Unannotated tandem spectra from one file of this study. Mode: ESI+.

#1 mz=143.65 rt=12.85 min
peak_mz = [96.85, 100.90, 124.87, 131.32, 134.49]
rel = [999, 277, 60, 43, 228]

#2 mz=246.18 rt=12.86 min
peak_mz = [117.90, 119.89, 181.04, 184.96, 199.03, 200.02, 201.06, 217.06, 219.16, 227.03, 228.02, 229.07, 230.00, 230.97]
rel = [340, 444, 999, 273, 234, 215, 197, 974, 205, 902, 899, 618, 919, 203]

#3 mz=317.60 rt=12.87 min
peak_mz = [136.99, 167.88, 168.94, 169.95, 187.91, 188.95, 257.07, 276.06, 298.19, 299.02, 300.04]
rel = [34, 606, 37, 98, 962, 48, 30, 75, 35, 999, 186]

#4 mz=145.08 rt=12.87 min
peak_mz = [57.85, 83.88, 87.97, 96.91, 97.90, 100.96, 101.90, 117.00, 126.00, 127.01, 128.01, 128.96, 135.29, 136.43]
rel = [177, 531, 75, 170, 999, 74, 266, 76, 472, 76, 287, 126, 94, 70]

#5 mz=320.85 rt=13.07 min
peak_mz = [139.88, 158.89, 187.97, 188.90, 189.86, 191.96, 260.03, 261.06, 275.10, 278.07, 302.13, 303.09, 304.06, 312.03]
rel = [205, 122, 230, 55, 600, 999, 72, 220, 68, 49, 319, 759, 234, 75]

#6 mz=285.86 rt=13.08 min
peak_mz = [156.02, 167.85, 189.04, 208.12, 225.02, 226.02, 226.90, 239.11, 241.04, 251.03, 257.08, 267.02, 268.10, 269.11]
rel = [230, 387, 79, 97, 112, 118, 94, 75, 103, 121, 172, 999, 939, 367]

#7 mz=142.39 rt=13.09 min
peak_mz = [73.90, 74.89, 95.88, 96.88, 100.95, 114.78, 122.90, 123.88]
rel = [279, 689, 332, 999, 49, 33, 82, 77]

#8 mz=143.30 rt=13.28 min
peak_mz = [73.87, 74.88, 83.86, 95.94, 96.90, 97.94, 100.89, 122.35, 123.89, 124.87, 125.87, 131.27, 133.89, 134.48]
rel = [266, 50, 67, 284, 999, 117, 255, 495, 171, 198, 97, 988, 436, 682]

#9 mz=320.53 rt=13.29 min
peak_mz = [188.10, 189.87, 190.97, 191.95, 201.02, 204.08, 260.00, 261.09, 262.05, 274.00, 301.15, 302.10, 303.07, 304.09]
rel = [212, 517, 147, 957, 83, 499, 87, 366, 83, 123, 595, 402, 999, 133]

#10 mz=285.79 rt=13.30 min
peak_mz = [154.00, 155.90, 165.95, 167.88, 225.15, 226.12, 227.11, 240.96, 250.97, 254.86, 257.09, 267.03, 268.14, 269.06]
rel = [50, 197, 49, 346, 58, 100, 67, 74, 90, 84, 157, 999, 612, 182]

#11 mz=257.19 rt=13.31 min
peak_mz = [109.95, 110.96, 120.22, 137.90, 175.03, 211.34, 212.04, 213.09, 214.17, 238.92, 240.06, 241.09]
rel = [279, 61, 32, 171, 73, 136, 659, 73, 50, 187, 999, 114]

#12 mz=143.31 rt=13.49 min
peak_mz = [73.86, 74.97, 75.89, 83.88, 95.87, 96.89, 97.85, 100.89, 113.95, 123.92, 124.88, 125.84, 131.11, 134.39]
rel = [207, 42, 49, 42, 290, 999, 86, 265, 37, 129, 143, 47, 122, 449]

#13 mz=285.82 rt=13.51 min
peak_mz = [155.94, 167.88, 189.10, 208.21, 225.03, 226.04, 227.04, 241.06, 251.08, 255.02, 257.05, 267.01, 268.12, 269.12]
rel = [210, 335, 77, 80, 68, 90, 95, 72, 99, 98, 185, 999, 706, 236]

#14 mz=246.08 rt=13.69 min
peak_mz = [119.91, 154.99, 155.98, 181.02, 182.05, 185.00, 200.04, 216.97, 218.05, 226.98, 227.99, 229.00, 230.04, 230.98]
rel = [544, 122, 130, 882, 105, 141, 230, 999, 207, 561, 709, 264, 680, 157]

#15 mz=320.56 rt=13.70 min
peak_mz = [139.99, 158.91, 187.94, 189.84, 190.95, 191.95, 200.95, 204.02, 261.06, 275.16, 301.21, 302.17, 303.09, 304.08]
rel = [181, 85, 188, 602, 105, 999, 86, 227, 250, 93, 398, 458, 819, 172]

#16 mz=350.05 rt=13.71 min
peak_mz = [229.99, 254.05, 259.97, 261.06, 288.25, 289.01, 289.95, 305.13, 306.16, 314.19, 331.08, 332.05, 333.13, 334.22]
rel = [429, 204, 122, 89, 122, 169, 383, 123, 159, 188, 551, 999, 199, 96]

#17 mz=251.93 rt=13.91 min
peak_mz = [83.87, 148.93, 164.94, 165.95, 185.08, 190.90, 192.94, 201.12, 207.98, 223.06, 224.18, 233.02, 234.07, 235.02]
rel = [239, 629, 220, 507, 666, 220, 339, 287, 999, 773, 208, 470, 756, 698]

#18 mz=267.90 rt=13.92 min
peak_mz = [121.92, 164.83, 180.94, 202.98, 204.01, 208.10, 208.93, 223.91, 249.03, 250.07, 251.11, 258.38]
rel = [48, 476, 103, 999, 94, 34, 235, 255, 291, 198, 30, 45]

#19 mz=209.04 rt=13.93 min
peak_mz = [69.67, 83.89, 111.01, 125.05, 127.73, 152.79, 162.13, 164.08, 166.01, 178.94, 180.16, 181.04, 189.96, 193.92]
rel = [207, 999, 34, 934, 59, 936, 127, 45, 207, 64, 629, 945, 325, 364]

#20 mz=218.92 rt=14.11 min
peak_mz = [118.05, 119.02, 162.28, 166.08, 199.98, 201.35]
rel = [162, 999, 35, 155, 100, 97]

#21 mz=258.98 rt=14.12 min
peak_mz = [139.99, 140.93, 181.96, 198.01, 209.99, 210.99, 214.04, 215.11, 222.03, 230.96, 240.04, 241.04, 242.99, 243.99]
rel = [145, 142, 76, 212, 579, 92, 106, 59, 84, 205, 217, 317, 999, 130]

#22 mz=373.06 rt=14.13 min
peak_mz = [117.93, 118.89, 191.98, 210.96, 254.11, 255.08, 256.09, 282.03, 328.07, 328.99, 343.26, 344.82, 354.10, 355.15]
rel = [323, 118, 999, 240, 422, 978, 267, 128, 127, 157, 106, 108, 249, 324]

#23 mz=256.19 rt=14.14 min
peak_mz = [194.02, 194.96, 195.98, 197.11, 213.25, 221.19, 238.00, 239.07]
rel = [171, 999, 970, 74, 67, 50, 807, 152]

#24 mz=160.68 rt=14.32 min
peak_mz = [59.84, 83.85, 100.99, 102.92, 104.00, 104.96, 117.99, 119.03, 129.90, 132.95, 141.95, 142.96, 148.10, 151.41]
rel = [227, 289, 437, 422, 424, 142, 193, 259, 341, 386, 467, 999, 232, 134]

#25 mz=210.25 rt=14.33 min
peak_mz = [69.88, 95.04, 125.01, 135.06, 138.02, 152.94, 166.07, 181.05, 182.18, 183.09, 191.09, 192.05, 193.00, 194.01]
rel = [269, 124, 148, 221, 116, 422, 157, 506, 144, 999, 704, 440, 316, 202]

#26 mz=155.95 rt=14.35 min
peak_mz = [69.79, 73.95, 92.91, 94.89, 96.88, 98.87, 108.90, 110.01, 110.95, 111.83, 127.00, 129.92, 136.93, 137.94]
rel = [52, 165, 65, 88, 104, 76, 134, 64, 50, 999, 245, 40, 526, 159]

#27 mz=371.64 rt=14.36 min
peak_mz = [118.05, 254.17, 281.20, 352.31, 353.33, 354.99, 356.09]
rel = [48, 206, 34, 136, 83, 999, 68]

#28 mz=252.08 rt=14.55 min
peak_mz = [83.88, 118.92, 148.90, 164.96, 165.92, 185.05, 190.84, 192.88, 200.95, 207.98, 223.10, 233.08, 234.03, 235.00]
rel = [278, 192, 684, 216, 475, 813, 277, 453, 228, 999, 893, 514, 894, 803]

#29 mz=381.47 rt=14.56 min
peak_mz = [252.05, 263.05, 267.04, 290.20, 291.33, 319.90, 320.52, 336.09, 337.14, 362.10, 363.16, 364.16, 365.11, 371.25]
rel = [99, 94, 255, 999, 190, 116, 127, 112, 125, 555, 598, 287, 145, 94]

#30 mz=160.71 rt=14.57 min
peak_mz = [59.96, 83.84, 85.93, 89.94, 100.90, 113.99, 114.89, 115.80, 129.93, 131.92, 132.86, 143.06, 143.92, 151.40]
rel = [65, 999, 62, 112, 137, 60, 92, 125, 805, 65, 160, 233, 205, 61]

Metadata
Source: Streptomyces roseosporus
Mass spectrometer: LTQ FT
Treatment: untreated control
Medium: agar medium
Method: nanoDESI-MS, LTQ FT
Time: day 3
Material: colony on agar
Extract: polar
Dataset: Streptomyces roseosporus vs. bacterial signaling metabolite
